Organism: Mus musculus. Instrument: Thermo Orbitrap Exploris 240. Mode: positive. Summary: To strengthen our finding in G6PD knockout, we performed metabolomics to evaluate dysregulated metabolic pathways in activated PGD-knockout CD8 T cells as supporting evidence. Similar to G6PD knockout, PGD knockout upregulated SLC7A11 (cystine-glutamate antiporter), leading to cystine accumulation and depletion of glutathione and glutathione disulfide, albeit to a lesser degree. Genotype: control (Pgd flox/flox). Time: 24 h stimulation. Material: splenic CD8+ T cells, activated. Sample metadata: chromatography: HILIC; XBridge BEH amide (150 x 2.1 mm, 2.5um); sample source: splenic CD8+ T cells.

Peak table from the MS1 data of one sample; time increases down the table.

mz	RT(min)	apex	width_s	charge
308.856	15.20	8.7e4	7	-
456.812	15.20	7.0e4	8	-
284.895	15.20	6.6e4	9	-
374.828	15.20	6.5e4	8	-
364.816	15.20	4.9e4	6	-
434.830	15.20	4.2e4	8	-
348.869	15.21	4.1e5	11	-
364.900	15.21	2.5e5	9	-
412.822	15.21	2.3e5	7	-
242.878	15.21	2.1e5	11	-
179.035	15.21	1.6e5	5	-
478.794	15.21	1.5e5	8	-
388.861	15.21	1.3e5	8	-
282.871	15.21	1.2e5	10	-
224.912	15.21	1.2e5	9	-
348.843	15.21	6.1e4	9	-
350.867	15.21	5.1e4	8	-
396.848	15.23	3.6e5	7	-
406.911	15.23	2.9e5	16	-
430.872	15.23	2.3e5	13	-
186.918	15.23	1.2e5	12	-
446.903	15.23	1.1e5	10	-
292.882	15.23	8.2e4	8	-
470.864	15.23	8.2e4	9	-
181.033	15.23	5.7e4	5	-
494.826	15.23	5.1e4	7	-
372.887	15.25	2.9e5	10	-
462.820	15.25	2.2e5	10	-
454.833	15.25	1.7e5	16	-
262.907	15.25	1.0e5	14	-
144.924	15.25	7.8e4	12	-
536.836	15.25	6.2e4	11	-
486.839	15.25	5.7e4	9	-
448.825	15.25	4.4e4	10	-
502.813	15.25	4.3e4	6	-
501.807	15.25	4.0e4	4	-
226.931	15.26	4.3e5	14	-
380.875	15.26	4.0e5	11	-
478.852	15.26	1.2e5	10	-
174.160	15.26	1.1e5	62	-
267.918	15.26	6.4e4	10	-
493.821	15.26	6.4e4	6	-
528.906	15.26	5.3e4	8	-
524.821	15.26	5.2e4	7	-
451.829	15.26	4.9e4	5	-
552.867	15.26	4.5e4	7	-
415.893	15.26	4.3e4	6	-
560.797	15.26	4.2e4	6	-
334.874	15.28	5.5e5	11	-
438.859	15.28	3.5e5	11	-
454.890	15.28	2.4e5	13	-
160.958	15.28	2.0e5	16	-
440.838	15.28	1.5e5	9	-
432.851	15.28	1.5e5	9	-
544.823	15.28	7.8e4	7	-
429.847	15.28	5.2e4	6	-
324.881	15.28	4.7e4	8	-
608.803	15.28	4.7e4	6	-
626.826	15.28	4.5e4	6	-
270.957	15.28	4.0e4	7	-
430.929	15.29	4.2e5	14	-
418.857	15.29	1.0e5	10	-
502.839	15.29	6.8e4	8	-
408.890	15.29	6.1e4	12	-
309.929	15.29	6.0e4	11	-
552.810	15.29	5.5e4	8	-
122.964	15.29	4.9e4	12	-
203.964	15.29	4.3e4	9	-
367.971	15.29	4.2e4	6	-
416.877	15.31	2.4e5	10	-
520.862	15.31	1.8e5	15	-
485.834	15.31	1.2e5	9	-
474.843	15.31	9.4e4	7	-
443.843	15.31	7.5e4	7	-
292.948	15.31	7.0e4	7	-
312.892	15.31	6.8e4	10	-
391.932	15.31	6.1e4	9	-
460.841	15.31	6.1e4	8	-
266.897	15.33	2.0e5	18	-
602.866	15.33	1.6e5	12	-
462.878	15.33	1.5e5	16	-
512.875	15.33	1.4e5	18	-
235.921	15.33	1.3e5	15	-
421.861	15.33	1.0e5	7	-
508.847	15.33	9.3e4	10	-
377.890	15.33	7.8e4	6	-
284.983	15.33	6.0e4	11	-
474.937	15.33	5.3e4	8	-
496.901	15.34	4.7e5	15	-
424.865	15.34	4.0e5	16	-
368.974	15.34	1.7e5	22	-
536.894	15.34	1.6e5	12	1
449.982	15.34	1.5e5	20	-
618.897	15.34	9.9e4	8	-
684.869	15.34	9.8e4	10	-
570.849	15.34	9.4e4	8	-
488.971	15.34	8.3e4	8	-
530.829	15.34	7.4e4	8	-
471.874	15.34	6.5e4	5	-
522.841	15.34	6.2e4	6	-
614.811	15.34	6.2e4	7	-
174.081	15.34	6.1e4	6	-
268.987	15.36	5.5e5	22	-
402.883	15.36	3.5e5	14	-
392.916	15.36	2.7e5	14	-
399.919	15.36	1.7e5	21	-
474.920	15.36	1.5e5	13	-
461.873	15.36	1.2e5	8	-
317.916	15.36	1.2e5	15	-
525.922	15.36	1.2e5	8	-
435.856	15.36	1.1e5	9	-
567.836	15.36	1.0e5	7	-
498.881	15.36	9.6e4	8	-
558.902	15.36	9.0e4	9	-
484.921	15.36	8.1e4	7	-
467.909	15.36	8.0e4	6	-
555.856	15.36	7.9e4	7	-
592.830	15.36	7.4e4	7	-
549.883	15.36	6.8e4	6	-
128.951	15.37	5.0e5	30	-
512.933	15.37	2.9e5	19	-
486.865	15.37	2.2e5	15	-
413.874	15.37	1.6e5	14	-
418.892	15.37	1.5e5	11	-
208.938	15.37	1.3e5	15	-
392.934	15.37	1.1e5	13	-
450.976	15.37	1.0e5	16	-
472.864	15.37	9.3e4	7	-
415.959	15.37	9.2e4	8	-
318.925	15.37	8.7e4	6	-
473.853	15.37	7.7e4	6	-
420.871	15.37	7.1e4	6	-
530.982	15.39	6.7e5	27	-
554.943	15.39	5.7e5	21	1
578.904	15.39	3.7e5	15	-
462.904	15.39	2.0e5	25	-
367.979	15.39	1.9e5	24	-
594.879	15.39	1.8e5	17	-
435.932	15.39	1.6e5	23	-
556.923	15.39	1.6e5	17	-
489.904	15.39	1.6e5	17	-
412.884	15.39	1.5e5	17	-
594.936	15.39	1.5e5	17	-
528.849	15.39	1.5e5	18	-
487.848	15.39	1.2e5	7	-
406.968	15.39	1.2e5	13	-
250.958	15.39	1.0e5	16	-
571.830	15.39	1.0e5	6	-
374.880	15.39	9.7e4	10	-
676.882	15.39	9.6e4	10	-
477.435	15.39	8.8e4	6	-
488.914	15.40	4.5e5	19	-
446.847	15.40	4.5e5	19	-
500.895	15.40	3.2e5	18	-
541.897	15.40	2.9e5	19	-
660.908	15.40	2.4e5	23	-
447.913	15.40	2.1e5	22	-
466.856	15.40	1.9e5	9	-
226.980	15.40	1.9e5	21	-
554.867	15.40	1.8e5	13	-
380.901	15.40	1.6e5	15	-
566.889	15.40	1.5e5	22	-
501.885	15.40	1.5e5	11	-
544.881	15.40	1.5e5	15	-
543.875	15.40	1.1e5	6	-
460.883	15.40	1.0e5	11	-
532.962	15.40	9.5e4	9	-
186.989	15.42	6.4e5	25	-
517.935	15.42	5.2e5	22	-
553.877	15.42	2.1e5	10	-
506.868	15.42	2.0e5	18	-
465.866	15.42	1.7e5	21	-
292.948	15.42	1.7e5	20	-
650.872	15.42	1.7e5	15	-
454.876	15.42	1.6e5	18	-
559.850	15.42	1.6e5	11	-
588.871	15.42	1.5e5	16	-
638.926	15.42	1.1e5	13	-
381.883	15.42	1.1e5	6	-
744.890	15.42	9.0e4	7	-
529.916	15.43	4.0e5	20	-
477.923	15.43	1.4e5	11	-
506.455	15.43	9.6e4	7	-
179.065	15.43	8.8e4	14	-
128.957	15.45	4.0e5	9	-
636.947	15.45	3.5e5	22	-
734.847	15.45	1.5e5	7	-
610.852	15.45	1.3e5	17	-
635.880	15.45	1.2e5	9	-
571.418	15.45	1.1e5	7	-
399.425	15.45	1.0e5	6	-
186.988	15.46	3.9e5	18	-
570.917	15.46	3.6e5	25	-
587.958	15.46	2.7e5	25	-
652.921	15.46	2.5e5	27	-
128.949	15.46	2.1e5	18	-
582.898	15.46	1.8e5	21	-
705.903	15.46	1.8e5	13	-
475.867	15.46	1.6e5	18	-
252.953	15.46	1.4e5	16	-
